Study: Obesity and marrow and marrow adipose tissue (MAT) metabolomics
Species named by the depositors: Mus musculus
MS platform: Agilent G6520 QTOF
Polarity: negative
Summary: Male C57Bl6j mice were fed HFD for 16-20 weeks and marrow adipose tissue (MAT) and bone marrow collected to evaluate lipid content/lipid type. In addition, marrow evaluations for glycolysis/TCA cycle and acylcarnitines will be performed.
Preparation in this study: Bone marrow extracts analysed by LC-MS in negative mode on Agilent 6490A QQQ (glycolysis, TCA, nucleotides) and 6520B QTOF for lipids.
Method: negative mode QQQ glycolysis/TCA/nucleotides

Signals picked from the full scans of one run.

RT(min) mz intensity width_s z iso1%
0.47 279.234 1.0e3 16 - -
0.52 268.907 1.0e3 11 - -
0.55 345.092 1.4e3 31 - -
0.55 233.000 1.3e3 39 - -
0.55 195.812 1.1e3 36 - -
0.63 621.325 2.4e3 10 - -
0.63 586.352 1.3e3 10 1 26
0.73 310.904 1.1e3 61 - -
0.90 248.045 1.1e3 33 - -
0.90 232.997 1.1e3 7 - -
1.10 234.925 1.6e3 39 - -
1.20 345.093 1.1e3 43 - -
1.21 312.911 1.1e3 63 - -
1.21 292.893 1.0e3 24 - -
1.28 621.323 2.5e3 11 1 46
1.35 232.998 1.1e3 9 - -
1.41 249.977 1.2e3 30 - -
1.43 134.897 1.4e3 23 - -
1.46 669.487 1.5e3 9 1 41
1.50 429.377 4.6e3 6 1 35
1.50 461.367 3.7e3 5 1 39
1.50 279.236 3.3e3 9 1 21
1.50 168.991 1.7e3 10 - -
1.50 667.481 1.3e3 8 - -
1.50 223.030 1.2e3 8 - -
1.51 242.179 3.4e3 8 1 17
1.51 157.125 2.8e3 8 1 18
1.51 253.220 2.0e3 7 - -
1.51 227.202 1.9e3 9 - -
1.51 313.081 1.6e3 7 - -
1.51 682.594 1.5e3 6 1 45
1.51 600.511 1.3e3 5 1 49
1.51 297.050 1.3e3 4 - -
1.51 671.275 1.2e3 7 - -
1.51 715.466 1.2e3 8 - -
1.51 241.220 1.2e3 8 - -
1.51 575.491 1.1e3 5 - -
1.51 285.103 1.0e3 53 - -
1.53 336.330 1.9e3 7 - -
1.56 415.311 2.1e3 4 - -
1.58 723.502 1.5e3 9 1 56
1.60 699.499 3.1e3 7 1 39
1.60 742.543 3.0e3 8 1 43
1.60 846.593 2.5e3 6 - -
1.60 671.470 2.5e3 7 1 44
1.60 726.516 2.5e3 7 - -
1.60 725.513 2.1e3 8 - -
1.60 721.484 1.9e3 8 1 57
1.60 766.538 1.7e3 10 - -
1.60 866.589 1.7e3 6 - -
1.60 788.547 1.6e3 7 1 59
1.60 758.565 1.6e3 7 - -
1.60 780.554 1.6e3 8 - -
1.60 864.581 1.4e3 8 1 82
1.60 784.586 1.3e3 9 1 38
1.60 869.613 1.3e3 6 1 87
1.60 814.542 1.3e3 9 - -
1.60 730.490 1.3e3 7 - -
1.60 695.470 1.2e3 8 - -
1.60 768.546 1.0e3 9 - -
1.60 673.484 1.0e3 6 - -
1.60 711.467 1.0e3 8 1 51
1.60 824.580 1.0e3 7 1 39
1.61 697.486 4.4e3 8 1 68
1.61 756.555 4.0e3 7 1 45
1.61 744.553 1.2e3 9 - -
1.61 838.564 1.1e3 7 1 45
1.63 488.280 1.1e3 16 - -
1.65 431.220 3.4e3 7 - -
1.65 467.200 3.0e3 13 - -
1.65 468.251 2.5e3 30 - -
1.65 459.254 2.4e3 7 1 38
1.65 491.240 2.4e3 9 - -
1.65 457.239 2.3e3 15 - -
1.65 493.216 2.1e3 11 - -
1.65 481.221 1.9e3 12 - -
1.65 606.347 1.5e3 8 - -
1.65 489.277 1.5e3 20 - -
1.65 434.243 1.4e3 8 - -
1.65 519.267 1.3e3 6 - -
1.65 445.234 1.0e3 7 - -
1.66 588.266 4.6e3 7 1 30
1.66 604.339 3.1e3 11 1 46
1.66 463.279 2.0e3 10 - -
1.66 614.282 1.9e3 7 - -
1.66 534.309 1.8e3 18 - -
1.66 502.267 1.3e3 8 - -
1.66 495.332 1.2e3 13 - -
1.66 507.218 1.0e3 9 - -
1.66 141.019 1.0e3 15 - -
1.66 486.258 1.0e3 10 - -
1.68 544.324 2.0e3 31 - -
1.68 616.292 2.0e3 7 1 34
1.68 648.225 1.2e3 7 - -
1.68 514.306 1.1e3 14 - -
1.68 470.258 1.1e3 13 - -
1.68 345.097 1.0e3 9 - -
1.70 197.809 1.0e3 7 - -
1.71 208.936 1.7e3 11 - -
1.71 210.934 1.0e3 9 - -
